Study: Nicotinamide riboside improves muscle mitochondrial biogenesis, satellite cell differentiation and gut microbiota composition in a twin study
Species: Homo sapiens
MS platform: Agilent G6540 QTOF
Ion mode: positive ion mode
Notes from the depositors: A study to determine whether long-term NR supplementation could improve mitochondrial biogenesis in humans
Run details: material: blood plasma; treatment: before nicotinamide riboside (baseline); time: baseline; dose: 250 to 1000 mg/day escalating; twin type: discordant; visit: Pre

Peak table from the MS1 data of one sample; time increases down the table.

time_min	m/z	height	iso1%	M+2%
0.08	421.359	3.9e2	-	-
0.09	465.779	4.5e2	-	-
0.09	283.280	3.9e2	-	-
0.10	298.247	4.4e2	-	-
0.11	659.510	6.0e2	-	-
0.11	372.274	4.9e2	-	-
0.11	167.153	4.5e2	-	-
0.11	202.107	3.7e2	-	-
0.12	228.159	5.6e2	-	-
0.12	703.544	4.1e2	-	-
0.13	142.097	6.0e2	-	-
0.13	209.166	4.5e2	-	-
0.14	252.206	4.4e2	-	-
0.15	170.152	4.0e2	-	-
0.15	151.130	3.9e2	-	-
0.15	392.342	3.8e2	-	-
0.16	453.344	4.7e2	-	-
0.16	385.349	4.4e2	-	-
0.17	214.181	7.9e2	-	-
0.17	121.088	4.8e2	-	-
0.17	299.912	4.2e2	-	-
0.17	972.791	3.7e2	-	-
0.18	320.885	6.1e2	-	-
0.18	131.080	4.5e2	-	-
0.18	239.082	4.1e2	-	-
0.19	358.095	6.3e2	-	-
0.19	508.581	5.2e2	-	-
0.19	133.927	5.1e2	-	-
0.20	289.292	5.8e2	-	-
0.21	150.112	5.2e2	-	-
0.21	138.100	5.0e2	-	-
0.21	208.133	4.4e2	-	-
0.22	372.270	5.1e2	-	-
0.22	659.515	5.0e2	-	-
0.22	144.138	4.4e2	-	-
0.22	128.118	4.2e2	-	-
0.22	396.357	4.1e2	-	-
0.23	127.086	5.9e2	-	-
0.23	358.090	5.9e2	-	-
0.23	251.156	5.0e2	-	-
0.23	344.226	4.7e2	-	-
0.23	156.111	4.3e2	-	-
0.23	169.133	4.2e2	-	-
0.23	158.960	3.7e2	-	-
0.24	184.985	5.9e2	-	-
0.24	172.097	3.8e2	-	-
0.25	153.102	5.1e2	-	-
0.25	202.180	5.0e2	-	-
0.25	272.259	4.8e2	-	-
0.25	296.857	4.1e2	-	-
0.25	312.161	3.9e2	-	-
0.25	665.461	3.6e2	-	-
0.26	79.989	6.3e2	-	-
0.26	83.060	6.1e2	-	-
0.26	337.321	5.2e2	-	-
0.26	172.863	4.6e2	-	-
0.27	432.284	3.9e2	-	-
0.27	306.276	3.6e2	-	-
0.28	631.391	3.8e2	-	-
0.28	202.146	3.8e2	-	-
0.29	279.158	5.2e2	-	-
0.29	352.313	5.2e2	-	-
0.29	174.128	4.7e2	-	-
0.29	277.200	4.5e2	-	-
0.29	167.013	4.5e2	-	-
0.29	498.408	4.1e2	-	-
0.29	152.116	3.7e2	-	-
0.30	366.372	6.7e2	-	-
0.30	313.327	6.4e2	-	-
0.30	388.253	5.5e2	-	-
0.30	385.350	5.1e2	-	-
0.30	309.297	4.8e2	-	-
0.30	209.163	4.6e2	-	-
0.30	164.128	4.4e2	-	-
0.30	206.103	3.6e2	-	-
0.31	156.115	5.8e2	-	-
0.31	142.123	5.5e2	-	-
0.31	153.139	5.5e2	-	-
0.31	408.333	5.0e2	-	-
0.31	128.081	3.6e2	-	-
0.32	675.679	5.9e2	-	-
0.32	199.181	5.5e2	-	-
0.33	184.987	6.3e2	-	-
0.33	396.345	4.7e2	-	-
0.33	236.939	4.1e2	-	-
0.33	408.330	3.8e2	-	-
0.33	131.962	3.7e2	-	-
0.34	327.200	4.1e2	-	-
0.35	256.176	6.3e2	-	-
0.35	299.915	5.9e2	-	-
0.35	319.283	5.5e2	-	-
0.35	230.175	5.3e2	-	-
0.35	309.227	4.8e2	-	-
0.35	396.335	4.7e2	-	-
0.35	172.134	3.8e2	-	-
0.36	358.095	6.1e2	-	-
0.36	170.960	4.7e2	-	-
0.36	388.874	4.6e2	-	-
0.36	211.171	4.2e2	-	-
0.36	252.206	3.8e2	-	-
0.37	126.110	6.3e2	-	-
0.37	325.200	5.6e2	-	-
0.37	167.118	4.3e2	-	-
0.37	131.080	4.1e2	-	-
0.37	171.148	3.7e2	-	-
0.37	220.863	3.6e2	-	-
0.38	234.099	6.6e2	-	-
0.38	363.788	5.8e2	-	-
0.38	178.161	5.4e2	-	-
0.38	405.822	5.3e2	-	-
0.38	141.101	4.6e2	-	-
0.39	244.264	5.1e2	-	-
0.39	645.497	4.6e2	-	-
0.40	270.315	5.8e2	-	-
0.44	410.350	6.9e2	-	-
0.48	355.876	7.9e2	-	-
0.50	900.532	7.7e2	-	-
0.50	262.254	6.2e2	-	-
0.51	580.297	6.8e2	-	-
0.51	366.793	6.7e2	-	-
0.52	766.386	7.8e2	-	-
0.52	1068.526	5.8e2	-	-
0.52	337.322	4.6e2	-	-
0.53	169.087	7.9e2	-	-
0.53	1056.524	7.7e2	-	-
0.53	1070.535	7.4e2	-	-
0.53	388.258	4.6e2	-	-
0.54	826.408	7.3e2	-	-
0.54	696.344	6.3e2	-	-
0.54	1200.599	6.2e2	-	-
0.54	270.279	6.0e2	-	-
0.54	422.347	4.3e2	-	-
0.55	1100.550	6.9e2	-	-
0.55	1026.512	5.8e2	-	-
0.55	956.472	5.7e2	-	-
0.55	912.450	5.7e2	-	-
0.55	408.331	4.9e2	-	-
0.55	972.502	4.0e2	-	-
0.56	1144.572	6.7e2	-	-
0.56	601.472	6.6e2	-	-
0.56	1158.587	6.2e2	-	-
0.56	914.463	4.5e2	-	-
0.56	288.890	3.8e2	-	-
0.57	223.097	7.8e2	-	-
0.57	370.902	7.2e2	-	-
0.57	607.296	5.9e2	-	-
0.57	137.071	5.4e2	-	-
0.57	133.927	5.3e2	-	-
0.58	213.146	5.0e2	-	-
0.58	214.254	4.9e2	-	-
0.58	410.347	4.6e2	-	-
0.58	928.468	4.5e2	-	-
0.59	309.297	6.2e2	-	-
0.59	955.482	4.5e2	-	-
0.59	214.186	4.0e2	-	-
0.59	629.503	3.9e2	-	-
0.60	428.376	6.8e2	-	-
0.60	606.393	6.5e2	-	-
0.60	159.157	5.2e2	-	-
0.60	746.559	4.4e2	-	-
0.60	183.102	4.0e2	-	-
0.61	216.159	7.9e2	-	-
0.61	409.369	7.6e2	-	-
0.62	229.198	7.7e2	-	-
0.62	79.990	7.0e2	-	-
0.62	694.493	6.1e2	-	-
0.62	258.886	5.9e2	-	-
0.62	172.097	4.4e2	-	-
0.63	337.144	3.8e2	-	-
0.64	117.102	8.0e2	-	-
0.64	184.206	7.3e2	-	-
0.64	176.143	6.3e2	-	-
0.64	508.580	4.2e2	-	-
0.65	615.488	8.0e2	-	-
0.65	340.354	7.9e2	-	-
0.65	157.134	6.6e2	-	-
0.65	475.140	6.2e2	-	-
0.65	422.349	5.4e2	-	-
0.66	641.436	6.7e2	-	-
0.66	454.373	6.2e2	-	-
0.66	149.023	5.5e2	-	-
0.66	299.914	5.0e2	-	-
0.66	394.788	4.9e2	-	-
0.67	385.349	7.6e2	-	-
0.67	288.893	5.1e2	-	-
0.67	851.248	4.8e2	-	-
0.67	320.885	4.7e2	-	-
0.67	150.112	4.5e2	-	-
0.67	244.263	3.9e2	-	-
0.68	307.248	7.3e2	-	-
0.68	92.933	6.9e2	-	-
0.68	347.316	6.6e2	-	-
0.68	239.081	6.0e2	-	-
0.68	364.306	5.9e2	-	-
0.68	368.304	5.5e2	-	-
0.68	133.927	5.4e2	-	-
0.68	165.137	4.9e2	-	-
0.68	211.144	4.5e2	-	-
0.68	72.044	4.1e2	-	-
0.68	166.123	3.9e2	-	-
0.69	156.137	5.8e2	-	-
0.69	201.105	5.6e2	-	-
0.69	111.091	5.5e2	-	-
0.69	209.161	4.8e2	-	-
0.69	164.143	4.5e2	-	-
0.69	230.174	4.0e2	-	-
0.69	675.675	4.0e2	-	-
0.70	378.330	6.3e2	-	-
0.70	538.536	6.3e2	-	-
0.70	302.304	5.0e2	-	-
0.70	352.315	4.8e2	-	-
0.70	528.433	4.3e2	-	-
0.70	710.208	4.0e2	-	-
0.70	850.246	3.9e2	-	-
0.70	167.154	3.7e2	-	-
0.71	142.097	5.0e2	-	-
0.71	358.094	4.7e2	-	-
0.71	710.202	4.6e2	-	-
0.72	366.373	6.4e2	-	-
0.72	122.081	6.1e2	-	-
0.72	334.307	5.6e2	-	-
0.72	309.225	5.5e2	-	-
0.72	243.207	4.7e2	-	-
0.72	372.104	4.4e2	-	-
0.72	131.962	4.0e2	-	-
0.73	372.275	4.5e2	-	-
0.73	123.116	4.3e2	-	-
0.73	181.169	4.3e2	-	-
0.74	289.293	6.9e2	-	-
0.74	226.123	6.0e2	-	-
0.74	117.103	5.7e2	-	-
0.74	244.227	5.4e2	-	-
0.74	223.217	5.1e2	-	-
0.74	227.210	4.6e2	-	-
0.74	123.055	4.1e2	-	-
0.74	566.567	3.8e2	-	-
0.75	356.076	6.8e2	-	-
0.75	283.180	5.5e2	-	-
0.75	237.234	5.2e2	-	-
0.76	279.857	4.2e2	-	-
0.76	319.283	4.0e2	-	-
0.76	165.105	3.6e2	-	-
0.77	111.092	5.8e2	-	-
0.77	110.059	4.6e2	-	-
0.77	680.512	3.6e2	-	-
0.78	306.888	5.6e2	-	-
0.78	213.195	5.3e2	-	-
0.78	342.263	5.2e2	-	-
0.78	223.990	3.8e2	-	-
0.79	386.874	6.3e2	-	-
0.79	200.165	5.7e2	-	-
0.79	170.154	5.6e2	-	-
0.79	234.097	4.8e2	-	-
0.79	408.332	4.3e2	-	-
0.80	137.115	6.8e2	-	-
0.80	475.808	5.4e2	-	-
0.80	64.016	4.7e2	-	-
0.80	421.356	3.6e2	-	-
0.81	230.177	6.1e2	-	-
0.81	283.175	4.6e2	-	-
0.81	288.890	4.4e2	-	-
0.82	125.090	5.1e2	-	-
0.82	135.065	5.1e2	-	-
0.82	280.239	4.9e2	-	-
0.82	156.114	4.6e2	-	-
0.82	508.581	3.8e2	-	-
0.82	306.278	3.6e2	-	-
0.83	211.143	5.9e2	-	-
0.83	428.382	4.8e2	-	-
0.83	325.204	4.7e2	-	-
0.83	392.246	4.6e2	-	-
0.83	145.078	3.9e2	-	-
0.83	358.365	3.7e2	-	-
0.84	322.285	7.3e2	-	-
0.84	90.903	6.2e2	-	-
0.84	243.135	5.5e2	-	-
0.84	672.530	4.6e2	-	-
0.84	167.154	4.1e2	-	-
0.85	237.232	7.9e2	-	-
0.85	157.170	7.3e2	-	-
0.85	583.377	4.5e2	-	-
0.85	327.337	4.4e2	-	-
0.86	72.044	4.5e2	-	-
0.87	153.102	5.6e2	-	-
0.87	352.307	4.4e2	-	-
0.87	208.134	3.9e2	-	-
0.87	128.119	3.7e2	-	-
0.88	138.091	6.8e2	-	-
0.88	137.070	5.2e2	-	-
0.88	484.409	5.1e2	-	-
0.88	224.130	4.4e2	-	-
0.88	337.146	4.0e2	-	-
0.89	344.224	5.9e2	-	-
0.89	156.112	4.9e2	-	-
0.89	629.498	4.8e2	-	-
0.90	629.402	6.9e2	-	-
0.90	144.138	5.4e2	-	-
0.90	126.109	5.3e2	-	-
0.90	299.306	5.0e2	-	-
0.90	142.122	5.0e2	-	-
0.90	176.144	4.8e2	-	-
0.91	679.511	6.5e2	-	-
0.91	316.209	5.2e2	-	-
0.91	319.285	4.9e2	-	-
0.91	257.223	4.1e2	-	-
0.91	426.366	3.7e2	-	-
0.91	172.171	3.5e2	-	-
0.92	137.114	6.7e2	-	-
0.92	364.308	5.2e2	-	-
0.92	216.195	4.8e2	-	-
0.92	372.273	4.2e2	-	-
0.93	454.374	7.7e2	-	-
0.93	453.345	6.8e2	-	-
0.93	382.379	5.7e2	-	-
0.93	213.145	5.1e2	-	-
0.93	449.812	4.2e2	-	-
0.93	88.932	3.8e2	-	-
0.94	166.123	3.9e2	-	-
0.94	352.218	3.7e2	-	-
0.95	358.093	4.8e2	-	-
0.95	340.354	4.7e2	-	-
0.95	181.168	4.5e2	-	-
0.95	631.394	3.9e2	-	-
0.96	294.861	5.2e2	-	-
0.96	384.772	4.4e2	-	-
0.97	109.076	6.3e2	-	-
0.97	659.513	6.2e2	-	-
0.97	209.165	4.3e2	-	-
0.97	200.127	3.9e2	-	-
0.98	258.888	6.4e2	-	-
0.98	583.376	5.7e2	-	-
0.98	223.987	4.3e2	-	-
0.98	566.570	4.2e2	-	-
0.98	155.120	4.0e2	-	-
0.98	158.960	3.8e2	-	-
0.99	299.912	6.6e2	-	-
0.99	309.298	4.6e2	-	-
0.99	185.164	4.3e2	-	-
0.99	645.494	4.3e2	-	-
0.99	302.305	4.0e2	-	-
1.00	62.929	7.2e2	-	-
1.00	344.228	6.9e2	-	-
1.00	272.231	5.4e2	-	-
1.00	572.457	5.3e2	-	-
1.00	206.191	4.0e2	-	-
1.00	369.346	3.9e2	-	-
1.00	290.282	3.8e2	-	-
1.01	378.327	7.9e2	-	-
1.01	494.811	7.1e2	-	-
1.01	702.536	5.8e2	-	-
1.01	270.316	4.8e2	-	-
1.02	184.986	5.7e2	-	-
1.02	318.886	5.4e2	-	-
1.02	178.159	4.7e2	-	-
1.02	243.207	4.5e2	-	-
1.02	484.409	4.3e2	-	-
1.02	327.198	4.0e2	-	-
1.03	396.903	5.9e2	-	-
1.03	347.315	5.4e2	-	-
1.03	277.198	4.9e2	-	-
1.03	124.040	4.6e2	-	-
1.03	294.862	4.5e2	-	-
1.03	224.174	3.7e2	-	-
1.04	142.097	5.9e2	-	-
1.04	90.903	5.3e2	-	-
1.04	388.254	4.8e2	-	-
1.04	228.231	4.4e2	-	-
1.04	280.238	3.7e2	-	-
1.06	229.196	5.7e2	-	-
1.06	422.349	5.6e2	-	-
1.06	223.216	5.3e2	-	-
1.06	186.956	4.2e2	-	-
1.06	924.015	4.2e2	-	-
1.06	325.198	4.0e2	-	-
1.07	434.780	6.1e2	-	-
1.07	583.875	4.2e2	-	-
1.07	716.552	3.9e2	-	-
1.07	186.149	3.8e2	-	-
1.08	351.333	6.2e2	-	-
1.08	541.456	5.5e2	-	-
1.08	157.134	5.3e2	-	-
1.08	384.291	3.8e2	-	-
1.08	396.328	3.7e2	-	-
1.09	251.187	6.8e2	-	-
1.09	130.086	3.9e2	-	-
1.09	632.403	3.6e2	-	-
1.10	576.367	5.4e2	-	-
1.10	206.190	3.7e2	-	-
1.10	508.578	3.6e2	-	-
1.11	585.476	5.5e2	-	-
1.11	665.454	4.1e2	-	-
1.11	234.095	4.0e2	-	-
1.12	290.285	4.1e2	-	-
1.12	392.244	4.0e2	-	-
1.13	707.487	7.2e2	-	-
1.13	195.185	6.9e2	-	-
1.13	115.086	6.0e2	-	-
1.13	213.141	5.4e2	-	-
1.13	133.075	5.1e2	-	-
1.13	440.381	4.8e2	-	-
